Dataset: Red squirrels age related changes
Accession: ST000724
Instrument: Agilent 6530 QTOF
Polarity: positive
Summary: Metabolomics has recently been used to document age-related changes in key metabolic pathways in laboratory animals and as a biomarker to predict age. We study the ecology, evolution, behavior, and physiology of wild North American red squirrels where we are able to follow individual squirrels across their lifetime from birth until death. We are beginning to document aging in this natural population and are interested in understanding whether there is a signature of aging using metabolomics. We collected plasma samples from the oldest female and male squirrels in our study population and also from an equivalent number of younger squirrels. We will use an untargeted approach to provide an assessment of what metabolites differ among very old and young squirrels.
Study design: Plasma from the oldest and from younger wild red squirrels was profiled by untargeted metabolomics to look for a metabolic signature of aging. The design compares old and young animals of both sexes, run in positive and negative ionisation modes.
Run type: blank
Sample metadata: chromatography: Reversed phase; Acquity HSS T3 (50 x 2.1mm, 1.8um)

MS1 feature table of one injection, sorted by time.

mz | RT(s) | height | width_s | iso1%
796.972 | 1341 | 3.8e3 | 4 | 93
790.991 | 1341 | 3.7e3 | 3 | 80
292.656 | 1342 | 1.4e4 | 4 | 35
480.313 | 1342 | 1.0e4 | 2 | -
526.302 | 1342 | 7.9e3 | 4 | -
301.642 | 1342 | 4.2e3 | 4 | 41
512.363 | 1342 | 3.5e3 | 5 | -
502.319 | 1342 | 3.2e3 | 3 | -
598.268 | 1342 | 3.1e3 | 6 | -
504.314 | 1342 | 1.5e4 | 3 | -
223.169 | 1342 | 3.6e3 | 3 | -
505.343 | 1343 | 1.6e4 | 4 | -
594.377 | 1343 | 1.3e4 | 3 | -
285.222 | 1343 | 1.2e4 | 3 | 27
341.266 | 1343 | 1.2e4 | 3 | -
982.671 | 1343 | 1.0e4 | 4 | 61
648.388 | 1343 | 8.0e3 | 3 | -
434.772 | 1343 | 5.0e3 | 3 | -
413.273 | 1343 | 4.1e3 | 4 | -
299.257 | 1343 | 3.8e3 | 4 | -
576.285 | 1343 | 3.2e3 | 5 | -
592.339 | 1343 | 1.9e4 | 3 | 36
984.685 | 1343 | 1.0e4 | 4 | -
389.269 | 1343 | 7.3e3 | 4 | -
399.310 | 1343 | 6.5e3 | 5 | 24
355.281 | 1343 | 5.8e3 | 4 | -
321.242 | 1343 | 5.4e3 | 4 | -
513.357 | 1343 | 5.2e3 | 4 | -
387.257 | 1343 | 5.2e3 | 4 | -
503.331 | 1343 | 4.8e3 | 3 | -
530.333 | 1343 | 4.1e3 | 4 | -
367.283 | 1343 | 3.6e3 | 3 | -
980.655 | 1343 | 3.4e3 | 4 | -
84.960 | 1344 | 2.1e4 | 5 | -
489.355 | 1344 | 2.0e4 | 3 | 29
385.293 | 1344 | 2.0e4 | 3 | 24
506.359 | 1344 | 1.2e4 | 3 | -
531.370 | 1344 | 9.3e3 | 4 | -
141.959 | 1344 | 8.4e3 | 5 | -
449.361 | 1344 | 8.3e3 | 3 | -
309.241 | 1344 | 6.1e3 | 2 | -
335.256 | 1344 | 5.7e3 | 4 | -
575.392 | 1344 | 5.5e3 | 3 | 45
559.395 | 1344 | 5.4e3 | 4 | -
463.339 | 1344 | 5.2e3 | 4 | -
443.335 | 1344 | 5.1e3 | 5 | -
479.359 | 1344 | 4.5e3 | 3 | -
447.344 | 1344 | 4.1e3 | 5 | -
433.301 | 1344 | 3.9e3 | 4 | -
116.986 | 1344 | 3.8e3 | 4 | -
721.571 | 1344 | 3.7e3 | 3 | -
305.246 | 1344 | 3.5e3 | 4 | -
304.656 | 1344 | 3.2e3 | 3 | -
142.990 | 1344 | 3.2e3 | 21 | -
349.218 | 1344 | 2.1e4 | 2 | 21
528.323 | 1344 | 2.1e4 | 3 | -
529.341 | 1344 | 9.5e3 | 3 | -
365.268 | 1344 | 3.9e3 | 4 | -
319.263 | 1344 | 3.7e3 | 4 | -
573.372 | 1344 | 3.5e3 | 4 | -
311.257 | 1344 | 3.1e3 | 5 | -
327.233 | 1345 | 9.8e3 | 3 | -
528.823 | 1345 | 6.3e3 | 4 | -
572.370 | 1345 | 5.7e3 | 3 | -
473.347 | 1345 | 1.9e4 | 3 | 29
788.992 | 1345 | 4.3e3 | 5 | 96
288.142 | 1345 | 3.7e3 | 5 | -
517.373 | 1346 | 1.7e4 | 4 | -
810.989 | 1346 | 1.2e4 | 3 | 74
290.641 | 1346 | 1.2e4 | 6 | 36
549.818 | 1346 | 4.5e3 | 4 | -
809.990 | 1346 | 4.5e3 | 3 | 73
805.009 | 1346 | 1.2e4 | 4 | 91
288.642 | 1346 | 9.3e3 | 6 | 33
556.441 | 1346 | 3.6e3 | 3 | -
552.816 | 1346 | 3.6e3 | 4 | 81
561.396 | 1347 | 1.7e4 | 3 | -
605.426 | 1347 | 1.4e4 | 3 | 39
504.342 | 1347 | 4.7e3 | 3 | -
780.983 | 1347 | 4.2e3 | 4 | 61
649.450 | 1347 | 1.2e4 | 3 | 43
560.313 | 1347 | 7.2e3 | 7 | -
482.323 | 1347 | 6.2e3 | 2 | -
520.809 | 1347 | 5.8e3 | 3 | -
381.244 | 1347 | 4.4e3 | 3 | -
600.469 | 1347 | 3.4e3 | 2 | -
354.410 | 1348 | 1.9e4 | 3 | 28
693.475 | 1348 | 9.6e3 | 3 | 41
737.502 | 1348 | 6.9e3 | 4 | 47
606.310 | 1348 | 6.3e3 | 5 | -
781.515 | 1348 | 5.8e3 | 3 | -
259.634 | 1348 | 5.7e3 | 3 | -
617.280 | 1348 | 3.6e3 | 6 | -
548.367 | 1348 | 9.0e3 | 3 | -
535.831 | 1348 | 5.1e3 | 5 | -
620.398 | 1348 | 3.9e3 | 6 | -
543.328 | 1348 | 3.9e3 | 6 | 48
825.550 | 1348 | 3.4e3 | 3 | -
535.337 | 1349 | 8.3e3 | 2 | -
520.819 | 1349 | 5.2e3 | 2 | -
602.295 | 1349 | 3.3e3 | 5 | -
806.495 | 1349 | 3.0e3 | 4 | -
520.327 | 1350 | 1.4e4 | 5 | -
674.418 | 1350 | 4.4e3 | 5 | 57
959.668 | 1350 | 4.4e3 | 3 | -
659.382 | 1350 | 4.3e3 | 3 | 66
394.758 | 1350 | 3.8e3 | 2 | -
321.244 | 1350 | 3.7e3 | 5 | -
788.503 | 1350 | 3.7e3 | 4 | -
300.285 | 1350 | 3.6e3 | 3 | -
612.328 | 1350 | 3.4e3 | 8 | 41
431.289 | 1350 | 3.2e3 | 3 | -
469.379 | 1350 | 3.2e3 | 3 | -
308.190 | 1350 | 2.2e4 | 3 | -
267.164 | 1350 | 1.7e4 | 3 | -
326.163 | 1350 | 1.2e4 | 3 | -
495.370 | 1350 | 9.4e3 | 3 | -
281.245 | 1350 | 8.3e3 | 8 | -
986.697 | 1350 | 7.0e3 | 4 | 62
324.163 | 1350 | 5.4e3 | 3 | -
365.191 | 1350 | 5.3e3 | 4 | -
328.160 | 1350 | 5.1e3 | 3 | -
960.675 | 1350 | 5.0e3 | 2 | 47
313.169 | 1350 | 4.7e3 | 3 | -
968.686 | 1350 | 3.9e3 | 6 | 77
154.599 | 1350 | 3.8e3 | 3 | -
371.189 | 1350 | 3.8e3 | 3 | -
566.335 | 1350 | 3.1e3 | 8 | -
561.410 | 1351 | 2.0e4 | 7 | 34
465.356 | 1351 | 1.8e4 | 5 | 29
460.287 | 1351 | 1.3e4 | 2 | -
473.330 | 1351 | 1.1e4 | 6 | 27
485.334 | 1351 | 8.2e3 | 2 | -
514.349 | 1351 | 5.6e3 | 2 | -
437.324 | 1351 | 5.2e3 | 11 | -
451.369 | 1351 | 5.2e3 | 6 | -
989.691 | 1351 | 5.1e3 | 4 | 100
305.663 | 1351 | 3.7e3 | 3 | -
299.257 | 1351 | 3.6e3 | 7 | -
474.333 | 1351 | 3.6e3 | 5 | -
650.432 | 1351 | 3.2e3 | 3 | -
457.332 | 1351 | 3.2e3 | 4 | -
353.232 | 1351 | 3.2e3 | 3 | -
274.655 | 1351 | 1.8e4 | 3 | 29
512.459 | 1351 | 1.4e4 | 4 | 46
401.270 | 1351 | 5.9e3 | 5 | 36
295.227 | 1351 | 4.7e3 | 6 | -
391.287 | 1351 | 3.6e3 | 11 | -
238.626 | 1351 | 3.5e3 | 3 | -
994.681 | 1351 | 3.3e3 | 6 | 78
388.758 | 1351 | 3.1e3 | 3 | -
355.282 | 1352 | 1.1e4 | 3 | -
530.336 | 1352 | 7.6e3 | 3 | -
728.446 | 1352 | 4.4e3 | 6 | 52
379.285 | 1352 | 3.5e3 | 6 | -
684.575 | 1352 | 3.3e3 | 4 | -
283.642 | 1352 | 3.3e3 | 3 | -
722.552 | 1352 | 3.1e3 | 5 | -
721.572 | 1352 | 5.7e3 | 9 | -
311.304 | 1353 | 1.7e4 | 2 | 25
393.300 | 1353 | 1.0e4 | 7 | 30
538.482 | 1353 | 8.4e3 | 3 | -
359.153 | 1353 | 6.7e3 | 3 | -
413.766 | 1353 | 5.8e3 | 3 | 68
325.220 | 1353 | 4.4e3 | 3 | -
256.264 | 1353 | 3.8e3 | 2 | -
634.448 | 1353 | 3.8e3 | 2 | -
988.704 | 1353 | 3.7e3 | 5 | -
690.430 | 1353 | 8.6e3 | 4 | 46
260.658 | 1353 | 8.1e3 | 4 | 39
520.342 | 1353 | 7.8e3 | 4 | -
341.181 | 1353 | 7.6e3 | 3 | -
636.426 | 1353 | 7.2e3 | 4 | 51
400.277 | 1353 | 6.4e3 | 2 | -
972.714 | 1353 | 4.9e3 | 3 | -
658.407 | 1353 | 4.6e3 | 4 | -
971.708 | 1353 | 4.5e3 | 6 | -
746.461 | 1353 | 4.5e3 | 7 | 54
646.413 | 1353 | 3.5e3 | 6 | -
375.289 | 1353 | 3.3e3 | 9 | -
595.402 | 1354 | 1.5e4 | 3 | 43
351.254 | 1354 | 1.4e4 | 4 | 21
399.769 | 1354 | 1.3e4 | 3 | -
333.152 | 1354 | 8.2e3 | 4 | 26
477.355 | 1354 | 6.9e3 | 8 | -
301.211 | 1354 | 5.6e3 | 4 | -
439.332 | 1354 | 4.9e3 | 5 | -
994.698 | 1354 | 3.2e3 | 7 | -
555.367 | 1354 | 1.0e4 | 6 | -
159.093 | 1354 | 9.0e3 | 4 | 23
440.318 | 1354 | 8.8e3 | 3 | -
323.200 | 1354 | 8.2e3 | 3 | -
688.421 | 1354 | 7.2e3 | 4 | 47
293.663 | 1354 | 5.7e3 | 4 | -
666.434 | 1354 | 5.7e3 | 4 | 49
758.462 | 1354 | 5.2e3 | 7 | 46
261.220 | 1354 | 4.1e3 | 4 | -
647.439 | 1354 | 3.7e3 | 11 | -
283.262 | 1354 | 3.4e3 | 10 | -
478.345 | 1354 | 3.3e3 | 6 | -
